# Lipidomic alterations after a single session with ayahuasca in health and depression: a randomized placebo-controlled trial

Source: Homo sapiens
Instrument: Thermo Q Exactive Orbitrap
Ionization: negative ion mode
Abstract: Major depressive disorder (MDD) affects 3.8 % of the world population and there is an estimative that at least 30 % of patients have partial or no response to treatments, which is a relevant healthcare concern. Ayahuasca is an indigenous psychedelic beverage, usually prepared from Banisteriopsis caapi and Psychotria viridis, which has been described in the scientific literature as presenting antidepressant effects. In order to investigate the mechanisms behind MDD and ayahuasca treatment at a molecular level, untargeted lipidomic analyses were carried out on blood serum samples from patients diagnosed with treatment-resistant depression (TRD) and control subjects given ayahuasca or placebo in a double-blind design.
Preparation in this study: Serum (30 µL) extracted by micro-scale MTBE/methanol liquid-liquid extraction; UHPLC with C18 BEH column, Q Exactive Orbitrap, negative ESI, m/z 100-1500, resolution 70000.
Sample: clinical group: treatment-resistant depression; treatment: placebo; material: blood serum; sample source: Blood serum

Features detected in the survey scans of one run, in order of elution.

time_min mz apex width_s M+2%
10.37 300.9124 2.5e5 8 -
10.37 173.0454 2.5e5 4 -
10.37 372.8863 2.3e5 5 -
10.37 209.9343 2.2e5 11 -
10.37 592.9212 2.0e5 14 -
10.37 376.8916 2.0e5 4 -
10.38 390.9141 5.2e5 35 -
10.38 381.3377 3.3e5 9 -
10.39 526.3312 4.1e5 22 -
10.39 616.2713 3.8e5 21 -
10.39 364.8893 2.6e5 24 -
10.39 178.1238 2.5e5 22 -
10.39 301.0776 2.4e5 7 -
10.39 313.9311 1.7e5 4 -
10.39 416.9420 1.7e5 7 -
10.40 314.9807 3.2e5 42 -
10.40 185.0819 3.0e5 29 -
10.40 619.3504 2.7e5 4 -
10.40 235.9537 2.6e5 26 -
10.40 320.9968 2.4e5 6 -
10.40 330.9472 2.4e5 8 -
10.40 604.2534 2.4e5 6 -
10.40 544.2315 2.3e5 8 -
10.40 257.1396 2.3e5 11 -
10.40 183.0330 2.3e5 11 -
10.40 415.8872 2.2e5 11 -
10.41 968.8249 4.9e5 6 -
10.41 315.9275 3.8e5 35 -
10.41 769.3168 3.4e5 10 -
10.41 407.2827 3.0e5 24 -
10.41 563.2755 2.6e5 9 -
10.41 375.1664 2.3e5 15 -
10.43 453.2893 4.7e5 20 -
10.43 255.9490 3.8e5 26 -
10.43 442.9801 3.3e5 25 -
10.43 141.0534 2.4e5 9 -
10.43 487.2903 2.4e5 19 -
10.43 562.2889 2.3e5 14 -
10.43 820.3136 2.2e5 10 -
10.43 377.0041 2.1e5 4 -
10.43 124.8482 1.7e5 9 -
10.44 643.3557 5.0e5 30 -
10.44 695.6308 3.3e5 4 -
10.44 156.0013 3.1e5 57 -
10.44 209.0044 3.1e5 40 -
10.44 445.2582 3.0e5 6 -
10.44 316.9247 2.7e5 18 -
10.44 431.0301 2.6e5 8 -
10.44 369.3012 2.4e5 21 -
10.44 332.8840 2.4e5 4 -
10.44 366.2706 2.3e5 8 -
10.45 598.3514 4.4e5 12 -
10.45 804.2631 4.2e5 9 -
10.45 593.3184 4.0e5 18 -
10.45 689.5580 3.5e5 25 -
10.45 373.1870 2.9e5 25 -
10.45 659.5502 2.8e5 7 -
10.45 770.3153 2.5e5 6 -
10.45 512.8557 2.4e5 14 -
10.45 572.8232 2.4e5 8 -
10.45 378.9855 2.4e5 6 -
10.45 306.0267 2.3e5 9 -
10.45 357.1920 2.2e5 27 -
10.45 285.2075 2.2e5 9 -
10.45 854.6290 2.2e5 7 -
10.45 693.2465 2.1e5 7 -
10.45 537.6778 2.1e5 11 -
10.45 521.2800 1.7e5 7 -
10.46 676.2926 4.6e5 46 -
10.46 141.0112 4.1e5 27 -
10.46 819.3131 3.6e5 10 -
10.46 471.2820 3.1e5 15 -
10.46 334.9930 3.0e5 31 -
10.46 632.8436 2.1e5 6 -
10.46 217.0170 1.9e5 17 -
10.47 767.2864 3.2e5 16 -
10.47 252.9788 2.7e5 21 -
10.47 301.1658 1.7e5 6 -
10.48 596.5261 4.4e5 4 -
10.48 494.8994 3.7e5 38 -
10.48 621.2078 3.1e5 31 -
10.48 766.3427 3.0e5 21 -
10.48 870.6178 2.8e5 32 -
10.48 301.0108 2.1e5 14 -
10.50 603.2518 4.8e5 19 -
10.50 375.8945 4.3e5 39 -
10.50 478.9340 4.2e5 44 -
10.50 537.3126 4.1e5 28 -
10.50 496.8906 3.5e5 30 -
10.50 661.5264 3.2e5 17 -
10.50 465.4311 3.0e5 13 -
10.50 413.2206 2.4e5 7 -
10.50 403.1975 2.3e5 9 -
10.50 228.2050 2.3e5 48 -
10.50 209.9343 2.2e5 16 -
10.50 203.0298 2.2e5 30 -
10.51 474.8540 4.6e5 37 -
10.51 663.6298 4.0e5 13 -
10.51 733.5660 3.6e5 14 -
10.51 294.8885 3.6e5 26 -
